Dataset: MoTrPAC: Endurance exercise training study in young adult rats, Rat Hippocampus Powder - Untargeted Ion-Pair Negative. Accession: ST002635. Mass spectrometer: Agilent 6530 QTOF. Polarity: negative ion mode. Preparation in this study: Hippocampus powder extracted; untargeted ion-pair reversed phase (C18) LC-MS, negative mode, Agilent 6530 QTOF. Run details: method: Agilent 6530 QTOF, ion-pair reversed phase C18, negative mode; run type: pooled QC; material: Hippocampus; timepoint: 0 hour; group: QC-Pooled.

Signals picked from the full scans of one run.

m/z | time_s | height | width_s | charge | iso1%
940.028 | 876 | 1.2e3 | 12 | - | -
811.599 | 876 | 1.2e3 | 23 | - | -
1117.241 | 876 | 9.9e2 | 8 | - | -
815.282 | 877 | 4.3e3 | 9 | 1 | 50
745.470 | 877 | 3.4e3 | 7 | 1 | 49
567.104 | 877 | 2.4e3 | 11 | - | -
737.059 | 877 | 2.1e3 | 9 | - | -
1040.037 | 877 | 1.8e3 | 26 | - | -
586.327 | 877 | 1.8e3 | 23 | - | -
688.224 | 877 | 1.6e3 | 8 | - | -
901.262 | 877 | 1.6e3 | 9 | - | -
1170.048 | 877 | 1.5e3 | 16 | - | -
773.201 | 877 | 1.4e3 | 5 | - | -
602.333 | 877 | 1.3e3 | 12 | - | -
653.081 | 877 | 1.2e3 | 8 | - | -
565.332 | 877 | 1.1e3 | 15 | - | -
141.017 | 877 | 1.1e3 | 21 | - | -
1143.039 | 877 | 9.3e2 | 11 | - | -
1075.978 | 878 | 2.9e3 | 11 | - | -
1070.213 | 878 | 2.7e3 | 12 | 1 | 48
475.176 | 878 | 2.5e3 | 11 | 1 | 34
767.451 | 878 | 2.5e3 | 5 | 1 | 35
1084.038 | 878 | 1.5e3 | 24 | - | -
988.025 | 878 | 1.4e3 | 9 | - | -
754.522 | 878 | 1.3e3 | 5 | - | -
1160.045 | 878 | 1.1e3 | 11 | - | -
515.296 | 878 | 1.1e3 | 7 | - | -
323.167 | 878 | 1.1e3 | 13 | - | -
1091.027 | 878 | 9.4e2 | 13 | - | -
985.238 | 879 | 3.1e3 | 9 | - | -
512.312 | 879 | 1.8e3 | 10 | - | -
505.347 | 879 | 1.5e3 | 12 | - | -
1182.040 | 879 | 1.4e3 | 19 | - | -
979.488 | 879 | 1.3e3 | 6 | - | -
316.921 | 879 | 1.2e3 | 15 | - | -
1050.027 | 879 | 1.1e3 | 6 | - | -
983.998 | 880 | 4.3e3 | 26 | - | -
900.259 | 880 | 3.3e3 | 9 | - | -
557.428 | 880 | 3.1e3 | 7 | 1 | 49
518.270 | 880 | 2.6e3 | 6 | - | -
227.202 | 880 | 2.5e3 | 7 | - | -
506.204 | 880 | 2.3e3 | 5 | - | -
478.150 | 880 | 2.0e3 | 10 | - | -
1155.193 | 880 | 1.9e3 | 9 | 1 | 58
557.177 | 880 | 1.8e3 | 6 | - | -
497.306 | 880 | 1.8e3 | 20 | - | -
632.278 | 880 | 1.7e3 | 27 | - | -
314.169 | 880 | 1.6e3 | 6 | - | -
1102.039 | 880 | 1.4e3 | 9 | - | -
685.432 | 880 | 1.3e3 | 7 | - | -
1176.053 | 880 | 1.2e3 | 6 | - | -
1120.031 | 880 | 1.2e3 | 14 | 1 | 82
132.924 | 880 | 1.1e3 | 26 | - | -
1004.024 | 880 | 1.0e3 | 6 | - | -
374.165 | 880 | 1.0e3 | 8 | - | -
607.379 | 880 | 1.0e3 | 9 | - | -
1175.037 | 880 | 9.2e2 | 8 | - | -
990.992 | 881 | 3.7e3 | 12 | 1 | 44
734.412 | 881 | 3.3e3 | 6 | 1 | 65
824.555 | 881 | 2.6e3 | 8 | 1 | 42
353.201 | 881 | 2.6e3 | 5 | - | -
652.082 | 881 | 2.1e3 | 10 | - | -
560.152 | 881 | 1.4e3 | 9 | - | -
1186.047 | 881 | 1.4e3 | 4 | - | -
632.287 | 881 | 1.4e3 | 11 | - | -
491.321 | 881 | 1.1e3 | 18 | - | -
587.331 | 881 | 1.0e3 | 15 | - | -
980.513 | 881 | 9.9e2 | 6 | - | -
1064.461 | 881 | 9.7e2 | 6 | - | -
1137.040 | 881 | 9.2e2 | 21 | - | -
728.268 | 882 | 2.5e3 | 6 | - | -
397.226 | 882 | 1.7e3 | 7 | - | -
1028.032 | 882 | 1.3e3 | 14 | - | -
1012.025 | 882 | 1.2e3 | 23 | - | -
1096.028 | 882 | 1.1e3 | 15 | - | -
1118.038 | 882 | 1.1e3 | 12 | - | -
813.243 | 882 | 1.1e3 | 5 | - | -
489.365 | 883 | 2.2e3 | 26 | 1 | 47
668.628 | 883 | 1.3e3 | 16 | - | -
469.284 | 883 | 1.0e3 | 5 | - | -
472.340 | 883 | 9.7e2 | 14 | - | -
1173.037 | 883 | 9.4e2 | 10 | - | -
1106.024 | 883 | 9.2e2 | 13 | - | -
1100.021 | 883 | 9.2e2 | 13 | - | -
1038.424 | 884 | 3.4e3 | 5 | 1 | 54
1123.402 | 884 | 2.5e3 | 5 | 1 | 54
529.296 | 884 | 1.6e3 | 6 | - | -
868.272 | 884 | 1.6e3 | 8 | 1 | 37
441.253 | 884 | 1.6e3 | 6 | - | -
725.288 | 884 | 1.3e3 | 4 | - | -
787.614 | 884 | 1.2e3 | 21 | - | -
1160.029 | 884 | 1.2e3 | 16 | 2 | 100
1188.030 | 884 | 1.0e3 | 10 | - | -
1044.175 | 885 | 4.1e3 | 6 | 1 | 40
1129.152 | 885 | 3.5e3 | 6 | 1 | 40
786.269 | 885 | 3.3e3 | 7 | 1 | 45
783.295 | 885 | 3.2e3 | 7 | 1 | 48
570.328 | 885 | 2.9e3 | 12 | - | -
526.317 | 885 | 1.6e3 | 5 | - | -
390.311 | 885 | 1.3e3 | 30 | - | -
1062.022 | 885 | 1.3e3 | 13 | - | -
475.334 | 885 | 1.1e3 | 4 | - | -
865.296 | 885 | 1.1e3 | 7 | - | -
528.472 | 885 | 1.0e3 | 9 | - | -
924.406 | 885 | 1.0e3 | 7 | - | -
730.621 | 886 | 3.4e3 | 13 | 1 | 64
845.183 | 886 | 3.2e3 | 6 | 1 | 42
930.160 | 886 | 2.2e3 | 8 | 1 | 43
880.444 | 886 | 1.6e3 | 10 | - | -
757.232 | 886 | 1.4e3 | 4 | - | -
902.425 | 886 | 1.4e3 | 9 | 1 | 82
542.306 | 886 | 1.3e3 | 7 | - | -
871.247 | 886 | 1.3e3 | 6 | - | -
1184.032 | 886 | 1.1e3 | 8 | - | -
1112.029 | 886 | 1.1e3 | 6 | - | -
640.251 | 887 | 4.1e3 | 8 | 1 | 31
667.625 | 887 | 2.1e3 | 15 | - | -
672.255 | 887 | 1.9e3 | 7 | 1 | 47
945.478 | 887 | 1.9e3 | 9 | 1 | 52
1159.523 | 887 | 1.9e3 | 5 | 1 | 61
1137.540 | 887 | 1.9e3 | 6 | 1 | 65
1100.111 | 887 | 1.9e3 | 11 | - | -
1185.083 | 887 | 1.8e3 | 8 | - | -
1015.137 | 887 | 1.8e3 | 6 | - | -
485.278 | 887 | 1.2e3 | 9 | - | -
788.614 | 887 | 1.1e3 | 16 | - | -
1176.031 | 887 | 1.1e3 | 9 | - | -
1108.027 | 887 | 9.8e2 | 10 | - | -
522.304 | 888 | 3.9e3 | 9 | 1 | 41
916.441 | 888 | 3.0e3 | 5 | 1 | 37
894.458 | 888 | 2.8e3 | 5 | 1 | 59
637.277 | 888 | 2.2e3 | 6 | 1 | 44
967.462 | 888 | 2.2e3 | 6 | 1 | 41
725.229 | 888 | 1.9e3 | 4 | - | -
823.615 | 888 | 1.6e3 | 21 | - | -
629.247 | 888 | 1.5e3 | 5 | - | -
955.987 | 888 | 9.3e2 | 12 | - | -
496.314 | 889 | 4.1e3 | 10 | 1 | 37
616.250 | 889 | 3.1e3 | 9 | - | -
253.218 | 889 | 2.8e3 | 8 | - | -
785.500 | 889 | 1.8e3 | 6 | - | -
1052.440 | 889 | 1.6e3 | 8 | - | -
938.425 | 889 | 1.4e3 | 5 | - | -
542.314 | 889 | 1.3e3 | 9 | - | -
659.343 | 889 | 1.3e3 | 6 | - | -
613.277 | 889 | 1.2e3 | 8 | - | -
1023.400 | 889 | 1.1e3 | 4 | - | -
651.225 | 889 | 1.0e3 | 7 | - | -
143.992 | 889 | 9.9e2 | 15 | - | -
626.347 | 890 | 3.9e3 | 6 | - | -
606.282 | 890 | 3.1e3 | 5 | 1 | 46
494.333 | 890 | 2.9e3 | 21 | - | -
850.469 | 890 | 2.9e3 | 5 | 1 | 57
571.290 | 890 | 2.5e3 | 8 | - | -
652.380 | 890 | 2.3e3 | 4 | - | -
554.301 | 890 | 1.7e3 | 17 | - | -
491.324 | 890 | 1.6e3 | 9 | - | -
558.294 | 890 | 1.3e3 | 19 | - | -
701.228 | 890 | 1.2e3 | 6 | - | -
495.212 | 890 | 1.2e3 | 6 | - | -
666.097 | 890 | 1.2e3 | 6 | - | -
728.646 | 890 | 1.1e3 | 15 | - | -
388.180 | 890 | 1.0e3 | 6 | - | -
857.461 | 890 | 1.0e3 | 5 | - | -
475.327 | 890 | 1.0e3 | 5 | - | -
805.627 | 890 | 9.9e2 | 14 | - | -
660.343 | 890 | 9.2e2 | 12 | - | -
658.419 | 891 | 3.4e3 | 4 | - | -
557.386 | 891 | 3.3e3 | 4 | 1 | 26
673.358 | 891 | 2.9e3 | 5 | 1 | 45
822.612 | 891 | 2.3e3 | 21 | - | -
1005.006 | 891 | 2.3e3 | 6 | - | -
779.212 | 891 | 2.0e3 | 5 | - | -
738.279 | 891 | 2.0e3 | 7 | - | -
1089.992 | 891 | 2.0e3 | 4 | 1 | 35
758.337 | 891 | 1.9e3 | 4 | 1 | 64
843.312 | 891 | 1.8e3 | 5 | - | -
669.295 | 891 | 1.6e3 | 6 | - | -
872.454 | 891 | 1.6e3 | 6 | 1 | 64
721.414 | 891 | 1.5e3 | 4 | - | -
727.644 | 891 | 1.5e3 | 16 | - | -
378.158 | 891 | 1.3e3 | 4 | - | -
979.500 | 891 | 1.3e3 | 4 | - | -
892.515 | 891 | 1.3e3 | 4 | - | -
949.169 | 891 | 1.1e3 | 5 | - | -
852.585 | 891 | 1.1e3 | 5 | - | -
929.294 | 891 | 1.1e3 | 4 | - | -
807.483 | 891 | 1.1e3 | 5 | - | -
810.599 | 892 | 2.6e3 | 26 | - | -
755.213 | 892 | 2.3e3 | 3 | - | -
533.287 | 892 | 2.2e3 | 9 | - | -
496.143 | 892 | 2.0e3 | 5 | - | -
492.166 | 892 | 1.9e3 | 9 | - | -
582.283 | 892 | 1.8e3 | 6 | 1 | 53
493.338 | 892 | 1.7e3 | 19 | - | -
775.278 | 892 | 1.5e3 | 4 | - | -
826.470 | 892 | 1.5e3 | 6 | - | -
586.261 | 892 | 1.4e3 | 4 | - | -
1013.268 | 892 | 1.3e3 | 5 | - | -
592.253 | 892 | 1.2e3 | 8 | - | -
751.077 | 892 | 1.2e3 | 6 | - | -
574.168 | 892 | 1.0e3 | 5 | - | -
836.054 | 892 | 1.0e3 | 7 | - | -
953.491 | 892 | 9.3e2 | 4 | - | -
637.360 | 892 | 9.2e2 | 12 | - | -
695.236 | 893 | 1.1e3 | 6 | - | -
653.195 | 894 | 1.0e3 | 7 | - | -
872.386 | 895 | 3.7e3 | 4 | - | -
957.358 | 895 | 3.7e3 | 4 | 1 | 43
496.106 | 895 | 1.8e3 | 4 | - | -
495.300 | 895 | 1.7e3 | 48 | - | -
435.179 | 895 | 1.6e3 | 4 | - | -
297.130 | 895 | 1.5e3 | 7 | - | -
1127.300 | 895 | 1.3e3 | 5 | - | -
1081.635 | 895 | 1.2e3 | 7 | - | -
495.263 | 895 | 1.1e3 | 6 | - | -
949.094 | 896 | 3.9e3 | 6 | 1 | 31
892.450 | 896 | 3.2e3 | 5 | 1 | 57
980.947 | 896 | 3.1e3 | 7 | 1 | 41
691.208 | 896 | 3.1e3 | 6 | 1 | 44
1034.066 | 896 | 2.7e3 | 6 | 1 | 52
884.186 | 896 | 2.6e3 | 7 | 1 | 37
834.986 | 896 | 2.6e3 | 5 | - | -
969.158 | 896 | 2.2e3 | 6 | - | -
389.280 | 896 | 2.2e3 | 7 | - | -
130.934 | 896 | 2.1e3 | 7 | - | -
1156.434 | 896 | 2.0e3 | 5 | - | -
1119.037 | 896 | 2.0e3 | 6 | - | -
1042.329 | 896 | 2.0e3 | 4 | - | -
799.217 | 896 | 1.9e3 | 7 | 1 | 54
822.550 | 896 | 1.6e3 | 7 | 1 | 64
773.207 | 896 | 1.5e3 | 5 | - | -
667.575 | 896 | 1.5e3 | 7 | - | -
977.421 | 896 | 1.3e3 | 5 | 1 | 81
848.386 | 896 | 1.2e3 | 7 | 1 | 67
836.392 | 896 | 1.1e3 | 7 | - | -
796.242 | 896 | 9.9e2 | 6 | - | -
714.245 | 897 | 4.3e3 | 7 | 1 | 41
688.234 | 897 | 4.1e3 | 5 | - | -
1071.466 | 897 | 3.6e3 | 5 | 1 | 55
1091.528 | 897 | 3.6e3 | 5 | 1 | 69
483.239 | 897 | 2.9e3 | 6 | 1 | 41
826.410 | 897 | 2.8e3 | 6 | 1 | 46
711.271 | 897 | 2.7e3 | 7 | - | -
1176.500 | 897 | 1.6e3 | 5 | 1 | 84
552.234 | 897 | 1.4e3 | 6 | - | -
1054.130 | 897 | 1.4e3 | 6 | - | -
491.286 | 897 | 1.4e3 | 7 | - | -
632.234 | 897 | 1.4e3 | 6 | - | -
594.259 | 897 | 1.4e3 | 5 | - | -
506.311 | 897 | 1.3e3 | 5 | - | -
475.292 | 897 | 1.2e3 | 7 | - | -
468.993 | 897 | 1.1e3 | 6 | - | -
770.233 | 897 | 1.1e3 | 5 | - | -
528.436 | 897 | 1.1e3 | 6 | - | -
1025.487 | 898 | 4.0e3 | 6 | 1 | 58
868.459 | 898 | 3.6e3 | 9 | - | -
597.259 | 898 | 2.9e3 | 7 | - | -
1052.259 | 898 | 2.9e3 | 6 | 1 | 65
1047.468 | 898 | 2.5e3 | 5 | 1 | 66
708.298 | 898 | 2.3e3 | 7 | 1 | 52
468.247 | 898 | 1.3e3 | 7 | - | -
954.423 | 898 | 1.2e3 | 5 | - | -
621.260 | 898 | 1.1e3 | 5 | - | -
1038.398 | 898 | 1.1e3 | 6 | - | -
1074.239 | 898 | 9.4e2 | 5 | - | -
691.248 | 899 | 3.6e3 | 5 | 1 | 29
755.154 | 899 | 3.5e3 | 5 | - | -
1043.532 | 899 | 3.5e3 | 4 | 1 | 70
1152.502 | 899 | 2.8e3 | 5 | 1 | 77
1128.504 | 899 | 2.5e3 | 4 | 1 | 83
1010.069 | 899 | 1.8e3 | 5 | - | -
446.255 | 899 | 1.8e3 | 4 | - | -
664.239 | 899 | 1.7e3 | 4 | 1 | 59
1172.568 | 899 | 1.7e3 | 4 | 1 | 71
667.211 | 899 | 1.7e3 | 5 | - | -
383.263 | 899 | 1.5e3 | 4 | - | -
497.280 | 899 | 1.5e3 | 7 | - | -
656.782 | 899 | 1.4e3 | 7 | - | -
1132.437 | 899 | 1.3e3 | 5 | 1 | 92
812.392 | 899 | 1.3e3 | 6 | - | -
953.423 | 899 | 1.2e3 | 6 | - | -
312.149 | 899 | 1.2e3 | 7 | - | -
668.577 | 899 | 1.0e3 | 7 | - | -
586.283 | 899 | 9.5e2 | 6 | - | -
570.244 | 900 | 3.3e3 | 7 | - | -
1030.132 | 900 | 3.0e3 | 4 | - | -
1148.565 | 900 | 2.6e3 | 4 | - | -
925.095 | 900 | 2.2e3 | 5 | - | -
1095.041 | 900 | 1.5e3 | 5 | - | -
1001.488 | 900 | 1.4e3 | 4 | - | -
1180.007 | 900 | 1.3e3 | 8 | - | -
571.813 | 900 | 9.9e2 | 7 | - | -
691.301 | 902 | 2.5e3 | 7 | - | -
1067.612 | 902 | 1.6e3 | 3 | - | -
362.237 | 903 | 3.4e3 | 4 | - | -
861.257 | 903 | 1.3e3 | 6 | - | -
864.191 | 903 | 1.0e3 | 4 | - | -
665.095 | 903 | 1.0e3 | 10 | - | -
552.321 | 903 | 9.7e2 | 6 | - | -
509.155 | 904 | 2.8e3 | 8 | 1 | 28
410.161 | 904 | 2.3e3 | 6 | - | -
575.373 | 904 | 2.1e3 | 20 | - | -
494.332 | 904 | 1.9e3 | 36 | - | -
679.110 | 904 | 1.9e3 | 11 | - | -
767.260 | 904 | 1.9e3 | 7 | - | -
421.203 | 904 | 1.4e3 | 8 | - | -
934.042 | 904 | 1.3e3 | 12 | - | -
112.986 | 904 | 1.3e3 | 10 | - | -
475.328 | 904 | 1.2e3 | 17 | - | -
471.263 | 904 | 1.2e3 | 15 | - | -
496.313 | 905 | 3.8e3 | 11 | - | -
594.133 | 905 | 3.4e3 | 11 | - | -
568.256 | 905 | 3.4e3 | 6 | - | -
604.407 | 905 | 2.8e3 | 8 | - | -
342.264 | 905 | 2.0e3 | 5 | - | -
337.205 | 905 | 1.8e3 | 8 | - | -
679.308 | 905 | 1.7e3 | 8 | - | -
849.066 | 905 | 1.7e3 | 12 | - | -
1019.020 | 905 | 1.5e3 | 12 | - | -
653.230 | 905 | 1.5e3 | 5 | - | -
671.352 | 905 | 1.4e3 | 10 | - | -
727.375 | 905 | 1.4e3 | 11 | 1 | 47
738.205 | 905 | 1.3e3 | 8 | - | -
469.029 | 905 | 1.3e3 | 17 | - | -
565.275 | 905 | 1.2e3 | 5 | - | -
975.498 | 905 | 1.1e3 | 6 | - | -
835.049 | 905 | 1.0e3 | 9 | - | -
307.195 | 905 | 1.0e3 | 4 | - | -
608.350 | 905 | 9.3e2 | 10 | - | -
405.262 | 906 | 3.2e3 | 6 | 1 | 32
1081.719 | 906 | 2.7e3 | 15 | - | -
911.764 | 906 | 2.5e3 | 14 | - | -
764.089 | 906 | 2.1e3 | 12 | 1 | 24
647.320 | 906 | 2.1e3 | 7 | - | -
568.310 | 906 | 1.1e3 | 14 | - | -
797.421 | 906 | 1.1e3 | 7 | - | -
708.408 | 906 | 1.0e3 | 12 | - | -
869.564 | 906 | 1.0e3 | 15 | - | -
660.352 | 906 | 9.9e2 | 13 | - | -
762.419 | 906 | 9.7e2 | 12 | - | -
1166.697 | 907 | 2.0e3 | 15 | - | -
711.385 | 907 | 1.4e3 | 8 | - | -
1104.000 | 907 | 1.3e3 | 10 | - | -
628.354 | 907 | 1.2e3 | 11 | - | -
852.240 | 907 | 1.2e3 | 6 | - | -
728.646 | 907 | 9.6e2 | 19 | - | -
753.395 | 907 | 9.1e2 | 12 | - | -
569.323 | 908 | 1.4e3 | 12 | - | -
714.224 | 908 | 1.4e3 | 7 | - | -
977.499 | 908 | 1.2e3 | 7 | - | -
639.326 | 909 | 3.3e3 | 6 | 1 | 29
470.262 | 909 | 2.6e3 | 30 | - | -
643.304 | 909 | 2.2e3 | 6 | - | -
130.944 | 909 | 2.0e3 | 19 | - | -
834.533 | 909 | 1.9e3 | 6 | - | -
493.339 | 909 | 1.8e3 | 18 | - | -
388.253 | 909 | 1.8e3 | 6 | - | -
1137.629 | 909 | 1.3e3 | 4 | 1 | 52
694.394 | 909 | 1.3e3 | 15 | - | -
884.177 | 909 | 1.2e3 | 4 | - | -
1089.598 | 909 | 1.1e3 | 5 | - | -
566.500 | 909 | 1.1e3 | 15 | - | -
919.507 | 909 | 1.1e3 | 6 | - | -
680.339 | 909 | 1.0e3 | 5 | - | -
969.152 | 909 | 1.0e3 | 5 | - | -
540.335 | 909 | 9.2e2 | 9 | - | -
591.294 | 910 | 3.9e3 | 6 | - | -
764.226 | 910 | 3.8e3 | 7 | 1 | 32
494.298 | 910 | 3.0e3 | 105 | - | -
573.423 | 910 | 2.3e3 | 7 | 1 | 57
629.244 | 910 | 2.0e3 | 8 | - | -
1019.157 | 910 | 1.7e3 | 9 | - | -
741.395 | 910 | 1.6e3 | 9 | 1 | 43
1004.621 | 910 | 1.5e3 | 4 | - | -
799.199 | 910 | 1.4e3 | 5 | - | -
1189.115 | 910 | 1.3e3 | 4 | - | -
592.313 | 910 | 1.3e3 | 8 | - | -
765.395 | 910 | 9.6e2 | 12 | - | -
618.303 | 910 | 9.6e2 | 12 | - | -
953.041 | 910 | 9.3e2 | 16 | - | -
679.248 | 911 | 4.3e3 | 7 | 1 | 36
849.202 | 911 | 2.8e3 | 7 | - | -
934.178 | 911 | 2.2e3 | 6 | - | -
657.278 | 911 | 2.1e3 | 8 | 1 | 29
381.232 | 911 | 2.0e3 | 5 | - | -
554.005 | 911 | 1.2e3 | 18 | - | -
491.327 | 911 | 1.2e3 | 14 | - | -
1038.016 | 911 | 9.6e2 | 15 | - | -
741.808 | 912 | 2.6e3 | 15 | - | -
743.412 | 912 | 2.6e3 | 7 | 1 | 36
996.742 | 912 | 2.5e3 | 15 | - | -
656.832 | 912 | 2.1e3 | 16 | - | -
1104.133 | 912 | 1.6e3 | 7 | - | -
431.278 | 912 | 1.3e3 | 5 | - | -
659.351 | 912 | 1.0e3 | 9 | - | -
646.360 | 912 | 9.4e2 | 10 | - | -
826.787 | 913 | 3.3e3 | 15 | - | -
729.396 | 913 | 1.7e3 | 9 | - | -
779.409 | 913 | 1.4e3 | 11 | - | -
